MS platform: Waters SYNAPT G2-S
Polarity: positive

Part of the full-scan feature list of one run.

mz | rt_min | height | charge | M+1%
684.2054 | 6.80 | 2.8e2 | - | -
150.0908 | 6.80 | 1.6e2 | - | -
100.9570 | 6.87 | 3.8e2 | - | -
173.0751 | 6.87 | 3.1e2 | - | -
187.1272 | 6.87 | 3.1e2 | - | -
121.0663 | 6.87 | 2.4e2 | - | -
182.0334 | 6.93 | 3.9e2 | - | -
133.0647 | 6.93 | 2.8e2 | - | -
151.0237 | 6.93 | 2.4e2 | - | -
155.9508 | 6.93 | 1.9e2 | - | -
149.0611 | 6.93 | 1.3e2 | - | -
222.0004 | 6.93 | 1.3e2 | - | -
130.9928 | 7.01 | 3.6e2 | - | -
333.0201 | 7.01 | 1.7e2 | - | -
158.0117 | 7.01 | 1.3e2 | - | -
242.9482 | 7.06 | 5.9e2 | - | -
254.8986 | 7.06 | 4.5e2 | - | -
149.0455 | 7.06 | 4.2e2 | - | -
253.1080 | 7.06 | 3.0e2 | - | -
312.8949 | 7.06 | 2.1e2 | - | -
413.2614 | 7.06 | 1.9e2 | - | -
258.9288 | 7.06 | 1.5e2 | - | -
182.0370 | 7.11 | 4.0e2 | - | -
140.0019 | 7.11 | 3.5e2 | - | -
115.9804 | 7.11 | 3.0e2 | - | -
295.0698 | 7.11 | 2.7e2 | - | -
326.9075 | 7.11 | 2.6e2 | - | -
152.0735 | 7.11 | 2.3e2 | - | -
296.9216 | 7.11 | 2.2e2 | - | -
316.9504 | 7.11 | 2.0e2 | - | -
105.0704 | 7.11 | 1.5e2 | - | -
113.9854 | 7.16 | 3.4e2 | - | -
610.1824 | 7.16 | 2.3e2 | - | -
149.0747 | 7.16 | 2.1e2 | - | -
179.0646 | 7.16 | 1.9e2 | - | -
272.9123 | 7.16 | 1.5e2 | - | -
248.9665 | 7.22 | 3.5e2 | - | -
758.2183 | 7.22 | 3.4e2 | - | -
376.2591 | 7.22 | 3.2e2 | - | -
235.1717 | 7.22 | 3.1e2 | - | -
214.9177 | 7.22 | 3.0e2 | - | -
138.9882 | 7.22 | 2.9e2 | - | -
140.9900 | 7.22 | 1.7e2 | - | -
188.2114 | 7.22 | 1.6e2 | - | -
159.1187 | 7.27 | 2.6e2 | - | -
136.9312 | 7.27 | 2.3e2 | - | -
121.0283 | 7.27 | 2.0e2 | - | -
111.9688 | 7.27 | 1.7e2 | - | -
397.1583 | 7.27 | 1.6e2 | - | -
172.1516 | 7.27 | 1.3e2 | - | -
145.0078 | 7.33 | 1.8e3 | - | -
219.0805 | 7.33 | 7.7e2 | - | -
124.0246 | 7.33 | 6.3e2 | - | -
161.0957 | 7.33 | 5.3e2 | - | -
157.0455 | 7.33 | 4.9e2 | - | -
179.0897 | 7.33 | 2.7e2 | - | -
187.1263 | 7.33 | 2.5e2 | - | -
429.2357 | 7.33 | 2.4e2 | - | -
112.9548 | 7.39 | 4.0e2 | - | -
127.0391 | 7.39 | 3.9e2 | - | -
159.0588 | 7.39 | 2.4e2 | - | -
536.1656 | 7.39 | 2.2e2 | - | -
101.0085 | 7.39 | 2.1e2 | - | -
164.9303 | 7.39 | 2.1e2 | - | -
165.9114 | 7.39 | 1.8e2 | - | -
183.1944 | 7.39 | 1.6e2 | - | -
381.0795 | 7.39 | 1.3e2 | - | -
100.9326 | 7.39 | 1.2e2 | - | -
157.0257 | 7.39 | 1.2e2 | - | -
138.0547 | 7.39 | 1.2e2 | - | -
311.0800 | 7.45 | 1.7e3 | - | -
153.9791 | 7.45 | 7.9e2 | - | -
355.0707 | 7.45 | 2.2e2 | - | -
132.1022 | 7.45 | 2.2e2 | - | -
121.0407 | 7.45 | 2.2e2 | - | -
121.9771 | 7.45 | 2.0e2 | - | -
149.0601 | 7.45 | 1.7e2 | - | -
206.9168 | 7.45 | 1.3e2 | - | -
156.9767 | 7.50 | 9.4e2 | - | -
204.9578 | 7.50 | 2.1e2 | - | -
136.9717 | 7.50 | 2.1e2 | - | -
163.0605 | 7.50 | 1.6e2 | - | -
143.0389 | 7.50 | 1.5e2 | - | -
130.9648 | 7.50 | 1.3e2 | - | -
257.0648 | 7.53 | 3.8e2 | - | -
149.0727 | 7.53 | 3.6e2 | - | -
191.9387 | 7.53 | 3.3e2 | - | -
218.9364 | 7.53 | 2.4e2 | - | -
285.8829 | 7.53 | 2.2e2 | - | -
215.0185 | 7.53 | 1.7e2 | - | -
140.9635 | 7.53 | 1.7e2 | - | -
258.9215 | 7.60 | 5.6e2 | - | -
281.0518 | 7.60 | 2.8e2 | - | -
251.1262 | 7.60 | 2.6e2 | - | -
179.9921 | 7.60 | 2.5e2 | - | -
163.9682 | 7.66 | 3.1e2 | - | -
133.0144 | 7.66 | 2.2e2 | - | -
133.0762 | 7.66 | 2.2e2 | - | -
219.1741 | 7.66 | 2.1e2 | - | -
150.1125 | 7.71 | 4.4e2 | - | -
163.0183 | 7.71 | 3.6e2 | - | -
126.0227 | 7.71 | 2.9e2 | - | -
249.0711 | 7.71 | 2.9e2 | - | -
127.9564 | 7.71 | 2.9e2 | - | -
240.9665 | 7.71 | 2.2e2 | - | -
250.9195 | 7.71 | 1.7e2 | - | -
125.0708 | 7.71 | 1.6e2 | - | -
219.1129 | 7.71 | 1.4e2 | - | -
155.9506 | 7.78 | 2.2e2 | - | -
251.0204 | 7.78 | 2.2e2 | - | -
154.0301 | 7.78 | 1.9e2 | - | -
316.9531 | 7.78 | 1.8e2 | - | -
163.0752 | 7.78 | 1.8e2 | - | -
183.0959 | 7.78 | 1.1e2 | - | -
135.0445 | 7.81 | 4.0e2 | - | -
125.9869 | 7.81 | 2.4e2 | - | -
169.9670 | 7.81 | 2.1e2 | - | -
112.0524 | 7.85 | 5.8e2 | - | -
234.9510 | 7.85 | 4.5e2 | - | -
166.0849 | 7.85 | 2.2e2 | - | -
188.2123 | 7.85 | 1.9e2 | - | -
120.0916 | 7.85 | 1.7e2 | - | -
131.0838 | 7.85 | 1.6e2 | - | -
158.0408 | 7.88 | 4.0e2 | - | -
114.0917 | 7.88 | 2.6e2 | - | -
154.9808 | 7.95 | 7.9e2 | - | -
104.9929 | 7.95 | 5.3e2 | - | -
235.0483 | 7.95 | 2.2e2 | - | -
121.0300 | 7.95 | 1.4e2 | - | -
177.1272 | 7.98 | 4.6e2 | - | -
102.9684 | 7.98 | 2.0e2 | - | -
232.0729 | 7.98 | 1.9e2 | - | -
326.9082 | 7.98 | 1.3e2 | - | -
140.9632 | 8.02 | 2.2e2 | - | -
760.2133 | 8.02 | 1.7e2 | - | -
311.0804 | 8.06 | 1.7e3 | - | -
156.0763 | 8.06 | 2.9e2 | - | -
182.0582 | 8.06 | 2.5e2 | - | -
173.0773 | 8.11 | 6.5e2 | - | -
172.9783 | 8.11 | 4.6e2 | - | -
275.0756 | 8.11 | 2.4e2 | - | -
242.2841 | 8.11 | 1.7e2 | - | -
123.0555 | 8.16 | 6.5e2 | - | -
138.9908 | 8.16 | 3.7e2 | - | -
111.0919 | 8.16 | 2.6e2 | - | -
251.1294 | 8.16 | 2.6e2 | - | -
210.1115 | 8.16 | 2.4e2 | - | -
135.0280 | 8.16 | 2.2e2 | - | -
214.9144 | 8.16 | 1.7e2 | - | -
250.9197 | 8.16 | 1.6e2 | - | -
215.0191 | 8.24 | 2.3e2 | - | -
159.1176 | 8.24 | 2.1e2 | - | -
686.1934 | 8.24 | 1.6e2 | - | -
138.0556 | 8.24 | 1.3e2 | - | -
133.0506 | 8.24 | 1.2e2 | - | -
235.0454 | 8.29 | 1.6e2 | - | -
182.9639 | 8.29 | 1.5e2 | - | -
128.9546 | 8.29 | 1.5e2 | - | -
170.1289 | 8.29 | 1.2e2 | - | -
158.0132 | 8.31 | 1.7e2 | - | -
685.2059 | 8.31 | 1.6e2 | - | -
229.1408 | 8.32 | 4.3e2 | - | -
180.0301 | 8.32 | 1.6e2 | - | -
217.1063 | 8.34 | 5.3e2 | - | -
158.0402 | 8.34 | 5.2e2 | - | -
199.1810 | 8.34 | 4.5e2 | - | -
244.9069 | 8.34 | 3.7e2 | - | -
121.0405 | 8.34 | 2.5e2 | - | -
166.9610 | 8.34 | 2.2e2 | - | -
413.2651 | 8.34 | 1.9e2 | - | -
216.0976 | 8.34 | 1.5e2 | - | -
114.9685 | 8.34 | 1.5e2 | - | -
242.9475 | 8.37 | 3.7e2 | - | -
182.0370 | 8.37 | 3.1e2 | - | -
138.9648 | 8.42 | 3.6e2 | - | -
153.0680 | 8.42 | 1.9e2 | - | -
119.0832 | 8.47 | 2.4e2 | - | -
113.9848 | 8.47 | 1.9e2 | - | -
168.9979 | 8.48 | 3.7e2 | - | -
159.0574 | 8.48 | 2.8e2 | - | -
158.1539 | 8.48 | 1.8e2 | - | -
116.9490 | 8.48 | 1.6e2 | - | -
254.8988 | 8.54 | 2.1e2 | - | -
135.0821 | 8.54 | 1.6e2 | - | -
186.0337 | 8.60 | 3.0e2 | - | -
208.1310 | 8.60 | 2.7e2 | - | -
248.9659 | 8.60 | 1.7e2 | - | -
195.1213 | 8.63 | 4.9e2 | - | -
156.0782 | 8.63 | 2.9e2 | - | -
165.0394 | 8.63 | 2.2e2 | - | -
220.9351 | 8.63 | 2.0e2 | - | -
126.0220 | 8.63 | 1.6e2 | - | -
242.2851 | 8.63 | 1.6e2 | - | -
164.0072 | 8.65 | 3.2e2 | - | -
130.9919 | 8.65 | 3.0e2 | - | -
180.9764 | 8.65 | 2.8e2 | - | -
133.9280 | 8.65 | 2.3e2 | - | -
129.1027 | 8.65 | 2.3e2 | - | -
172.1533 | 8.65 | 1.8e2 | - | -
163.0751 | 8.65 | 1.7e2 | - | -
834.2409 | 8.65 | 1.1e2 | - | -
149.0237 | 8.68 | 7.4e2 | - | -
137.0426 | 8.68 | 5.1e2 | - | -
219.0810 | 8.68 | 4.7e2 | - | -
111.9689 | 8.68 | 2.2e2 | - | -
121.0088 | 8.68 | 2.2e2 | - | -
133.0654 | 8.68 | 1.9e2 | - | -
109.9896 | 8.68 | 1.8e2 | - | -
536.1639 | 8.68 | 1.8e2 | - | -
125.0251 | 8.68 | 1.6e2 | - | -
114.8932 | 8.68 | 1.5e2 | - | -
381.0817 | 8.68 | 1.5e2 | - | -
126.0911 | 8.68 | 1.2e2 | - | -
179.0875 | 8.73 | 3.3e2 | - | -
155.1544 | 8.73 | 2.8e2 | - | -
163.0599 | 8.73 | 1.8e2 | - | -
107.0490 | 8.73 | 1.6e2 | - | -
150.0925 | 8.73 | 1.4e2 | - | -
121.0282 | 8.73 | 1.4e2 | - | -
180.0384 | 8.76 | 5.5e2 | - | -
140.9600 | 8.76 | 3.7e2 | - | -
273.1674 | 8.76 | 2.0e2 | - | -
246.8621 | 8.76 | 1.6e2 | - | -
156.9742 | 8.78 | 5.0e2 | - | -
376.2593 | 8.78 | 2.9e2 | - | -
186.9934 | 8.78 | 1.1e2 | - | -
152.0710 | 8.79 | 3.4e2 | - | -
178.1249 | 8.79 | 3.2e2 | - | -
115.9531 | 8.79 | 2.0e2 | - | -
132.1030 | 8.79 | 1.5e2 | - | -
196.1156 | 8.79 | 1.2e2 | - | -
311.0796 | 8.84 | 6.6e2 | - | -
154.9893 | 8.84 | 2.6e2 | - | -
124.0758 | 8.84 | 2.2e2 | - | -
203.2301 | 8.84 | 1.2e2 | - | -
144.0240 | 8.89 | 6.3e2 | - | -
238.1254 | 8.89 | 2.6e2 | - | -
114.0917 | 8.89 | 2.5e2 | - | -
136.9716 | 8.89 | 1.4e2 | - | -
328.9964 | 8.89 | 9.1e1 | - | -
120.0909 | 8.93 | 2.0e2 | - | -
610.1795 | 8.93 | 1.9e2 | - | -
133.0630 | 8.93 | 1.7e2 | - | -
272.9364 | 8.93 | 1.6e2 | - | -
164.1286 | 8.95 | 4.2e2 | - | -
172.9777 | 8.95 | 3.0e2 | - | -
149.0451 | 9.01 | 4.1e2 | - | -
302.9395 | 9.01 | 2.9e2 | - | -
429.2384 | 9.01 | 2.9e2 | - | -
219.1755 | 9.01 | 2.8e2 | - | -
235.1699 | 9.01 | 2.8e2 | - | -
179.1073 | 9.01 | 2.7e2 | - | -
203.0854 | 9.01 | 2.4e2 | - | -
142.0355 | 9.01 | 1.9e2 | - | -
214.9148 | 9.01 | 1.6e2 | - | -
117.0700 | 9.01 | 1.5e2 | - | -
685.2015 | 9.03 | 2.5e2 | - | -
234.9502 | 9.03 | 2.1e2 | - | -
111.0920 | 9.03 | 2.0e2 | - | -
413.2687 | 9.03 | 1.5e2 | - | -
130.9649 | 9.03 | 1.4e2 | - | -
113.0711 | 9.03 | 1.3e2 | - | -
220.0831 | 9.03 | 1.1e2 | - | -
612.1764 | 9.03 | 8.4e1 | - | -
219.0527 | 9.07 | 2.3e2 | - | -
141.9835 | 9.07 | 1.8e2 | - | -
116.9486 | 9.07 | 1.3e2 | - | -
184.0966 | 9.07 | 1.1e2 | - | -
173.0754 | 9.09 | 5.5e2 | - | -
684.1931 | 9.09 | 2.8e2 | - | -
244.9033 | 9.09 | 2.6e2 | - | -
686.2021 | 9.09 | 2.2e2 | - | -
251.0181 | 9.09 | 2.2e2 | - | -
126.0560 | 9.09 | 1.9e2 | - | -
133.9263 | 9.09 | 1.7e2 | - | -
248.9619 | 9.09 | 1.3e2 | - | -
228.2326 | 9.09 | 1.2e2 | - | -
220.1107 | 9.09 | 1.0e2 | - | -
219.0840 | 9.14 | 2.8e2 | - | -
130.9922 | 9.14 | 2.3e2 | - | -
215.0211 | 9.14 | 2.3e2 | - | -
233.0761 | 9.14 | 1.3e2 | - | -
146.9798 | 9.14 | 1.3e2 | - | -
180.0385 | 9.20 | 4.4e2 | - | -
158.1551 | 9.20 | 3.3e2 | - | -
758.2160 | 9.20 | 2.8e2 | - | -
121.0284 | 9.20 | 2.7e2 | - | -
381.0802 | 9.20 | 2.4e2 | - | -
187.1268 | 9.20 | 1.9e2 | - | -
101.0085 | 9.20 | 1.8e2 | - | -
125.0720 | 9.20 | 1.8e2 | - | -
133.0499 | 9.20 | 1.8e2 | - | -
275.0757 | 9.20 | 1.5e2 | - | -
260.8782 | 9.25 | 2.0e2 | - | -
180.9764 | 9.25 | 1.9e2 | - | -
192.1378 | 9.25 | 1.5e2 | - | -
112.9879 | 9.25 | 1.4e2 | - | -
136.0624 | 9.30 | 3.9e2 | - | -
133.0146 | 9.30 | 2.5e2 | - | -
140.0016 | 9.30 | 2.4e2 | - | -
182.0373 | 9.30 | 2.2e2 | - | -
134.0603 | 9.30 | 1.9e2 | - | -
129.1031 | 9.30 | 1.8e2 | - | -
121.0076 | 9.33 | 2.3e2 | - | -
316.9501 | 9.33 | 1.8e2 | - | -
158.0118 | 9.33 | 1.4e2 | - | -
154.9788 | 9.34 | 8.3e2 | - | -
122.9250 | 9.34 | 3.8e2 | - | -
180.1036 | 9.34 | 3.4e2 | - | -
759.2218 | 9.34 | 2.2e2 | 1 | 65
136.9318 | 9.34 | 2.1e2 | - | -
143.0356 | 9.34 | 1.9e2 | - | -
246.8610 | 9.34 | 1.3e2 | - | -
164.1299 | 9.35 | 3.7e2 | - | -
235.0461 | 9.35 | 1.8e2 | - | -
179.1176 | 9.35 | 1.6e2 | - | -
281.0489 | 9.35 | 1.4e2 | - | -
138.0552 | 9.35 | 1.2e2 | - | -
173.9855 | 9.37 | 5.2e2 | - | -
144.0239 | 9.37 | 3.3e2 | - | -
297.0598 | 9.37 | 3.1e2 | - | -
109.9887 | 9.37 | 2.2e2 | - | -
118.0321 | 9.37 | 2.0e2 | - | -
127.9564 | 9.37 | 1.7e2 | - | -
113.9842 | 9.37 | 1.7e2 | - | -
173.0787 | 9.39 | 4.5e2 | - | -
684.2024 | 9.39 | 2.3e2 | - | -
135.0922 | 9.39 | 1.4e2 | - | -
235.1680 | 9.40 | 3.0e2 | - | -
186.0333 | 9.40 | 1.8e2 | - | -
138.9919 | 9.40 | 1.7e2 | - | -
170.0961 | 9.46 | 2.6e2 | - | -
179.1077 | 9.46 | 2.4e2 | - | -
228.9315 | 9.46 | 2.4e2 | - | -
107.0494 | 9.46 | 2.1e2 | - | -
413.2610 | 9.46 | 1.7e2 | - | -
153.0668 | 9.46 | 1.2e2 | - | -
177.1279 | 9.51 | 4.4e2 | - | -
157.0432 | 9.51 | 2.8e2 | - | -
281.0529 | 9.51 | 2.1e2 | - | -
191.9393 | 9.51 | 1.4e2 | - | -
121.1010 | 9.51 | 1.2e2 | - | -
115.9496 | 9.51 | 1.2e2 | - | -
149.0237 | 9.52 | 6.1e2 | - | -
122.0602 | 9.52 | 4.8e2 | - | -
244.9061 | 9.52 | 2.8e2 | - | -
229.1378 | 9.56 | 2.2e2 | - | -
169.0866 | 9.56 | 1.6e2 | - | -
155.1539 | 9.56 | 9.4e1 | - | -
138.9885 | 9.60 | 2.8e2 | - | -
239.1200 | 9.60 | 1.6e2 | - | -
179.0918 | 9.62 | 2.6e2 | - | -
172.1527 | 9.62 | 2.0e2 | - | -
102.0133 | 9.62 | 1.6e2 | - | -
164.0084 | 9.62 | 1.5e2 | - | -
119.0894 | 9.63 | 1.1e3 | - | -
297.0573 | 9.65 | 3.7e2 | - | -
163.9684 | 9.65 | 1.8e2 | - | -
215.1256 | 9.65 | 1.6e2 | - | -
125.0716 | 9.65 | 1.5e2 | - | -
165.0401 | 9.65 | 1.3e2 | - | -
105.0335 | 9.70 | 3.3e2 | - | -
166.1067 | 9.70 | 2.7e2 | - | -
112.9868 | 9.70 | 1.7e2 | - | -
158.1541 | 9.70 | 1.5e2 | - | -
174.0409 | 9.72 | 3.9e2 | - | -
151.0242 | 9.72 | 1.8e2 | - | -
257.0628 | 9.80 | 2.9e2 | - | -
219.1757 | 9.80 | 2.0e2 | - | -
104.9941 | 9.80 | 2.0e2 | - | -
239.1249 | 9.80 | 1.8e2 | - | -
117.0696 | 9.80 | 1.8e2 | - | -
234.9497 | 9.80 | 1.0e2 | - | -
118.0320 | 9.83 | 1.6e2 | - | -
157.0448 | 9.84 | 4.9e2 | - | -
159.1176 | 9.84 | 1.8e2 | - | -
166.0862 | 9.84 | 1.6e2 | - | -
105.0698 | 9.84 | 1.0e2 | - | -
137.0467 | 9.87 | 2.1e2 | - | -
152.0572 | 9.87 | 1.6e2 | - | -
110.0099 | 9.87 | 1.1e2 | - | -
172.0946 | 9.88 | 5.0e2 | - | -
154.9838 | 9.88 | 2.9e2 | - | -
110.0609 | 9.88 | 2.0e2 | - | -
188.2109 | 9.88 | 1.4e2 | - | -
311.0805 | 9.92 | 6.1e2 | - | -
210.1112 | 9.92 | 2.0e2 | - | -
141.0700 | 9.92 | 1.6e2 | - | -
158.0965 | 9.92 | 1.2e2 | - | -
133.0653 | 9.97 | 2.7e2 | - | -
224.1277 | 9.97 | 2.6e2 | - | -
219.0838 | 9.97 | 2.1e2 | - | -
203.0868 | 9.97 | 3.2e2 | - | -
149.0450 | 9.97 | 2.7e2 | - | -
371.1625 | 9.97 | 1.2e2 | - | -
178.0855 | 9.97 | 1.0e2 | - | -
140.9607 | 10.03 | 1.7e2 | - | -
102.0915 | 10.03 | 9.5e1 | - | -
173.0762 | 10.08 | 5.3e2 | - | -
127.0397 | 10.08 | 2.4e2 | - | -
